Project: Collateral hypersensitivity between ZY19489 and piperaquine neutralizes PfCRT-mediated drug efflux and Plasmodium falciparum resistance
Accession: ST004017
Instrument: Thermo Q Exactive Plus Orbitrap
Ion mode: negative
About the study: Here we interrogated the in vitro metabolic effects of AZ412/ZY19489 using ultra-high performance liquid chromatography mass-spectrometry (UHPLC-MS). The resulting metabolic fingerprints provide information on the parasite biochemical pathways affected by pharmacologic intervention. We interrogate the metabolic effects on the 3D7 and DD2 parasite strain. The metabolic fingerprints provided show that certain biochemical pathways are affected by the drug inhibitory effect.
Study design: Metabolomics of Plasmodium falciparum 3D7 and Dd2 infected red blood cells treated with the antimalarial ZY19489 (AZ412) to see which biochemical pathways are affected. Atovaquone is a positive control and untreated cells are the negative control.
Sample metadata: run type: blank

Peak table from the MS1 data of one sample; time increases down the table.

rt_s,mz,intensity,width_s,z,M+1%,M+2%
718,116.036,8.1e4,58,-,-,-
722,159.067,1.9e5,8,1,8,-
722,153.016,1.3e5,134,-,-,-
725,219.088,3.1e5,63,1,10,-
725,152.019,9.0e4,145,-,-,-
725,216.161,4.4e4,170,-,-,-
729,262.130,6.0e4,28,-,-,-
736,117.020,3.0e5,8,1,4,-
737,155.035,1.0e5,6,-,-,-
739,196.027,6.3e4,145,-,-,-
740,151.040,1.1e5,6,1,8,-
740,218.104,6.3e4,164,-,-,-
741,197.023,6.1e4,146,-,-,-
742,172.098,3.4e5,60,-,-,-
742,232.120,2.1e5,160,1,12,-
747,210.150,2.7e5,9,1,13,-
749,196.135,4.4e4,9,-,-,-
750,150.024,9.5e4,164,-,-,-
751,177.077,1.5e5,35,1,9,-
751,151.020,1.2e5,162,-,-,-
752,141.056,2.9e5,38,-,-,-
752,219.088,1.6e5,6,-,-,-
752,172.098,4.0e5,84,-,-,-
754,344.282,1.2e5,9,1,21,-
754,206.119,5.0e4,9,-,-,-
755,204.125,9.7e4,123,-,-,-
756,246.172,1.9e5,221,-,-,-
756,207.049,6.1e4,21,-,-,-
756,155.033,7.4e4,48,-,-,-
756,197.080,4.5e4,34,-,-,-
757,289.214,6.8e4,72,-,-,-
757,183.028,5.4e4,22,-,-,-
758,219.088,1.7e5,18,-,-,-
758,251.052,6.6e4,34,-,-,-
758,316.214,4.5e4,127,-,-,-
762,202.988,2.5e5,34,-,-,-
762,299.007,1.2e5,29,-,-,-
762,246.135,6.0e4,152,-,-,-
762,284.991,5.8e4,28,-,-,-
762,229.193,4.4e4,44,-,-,-
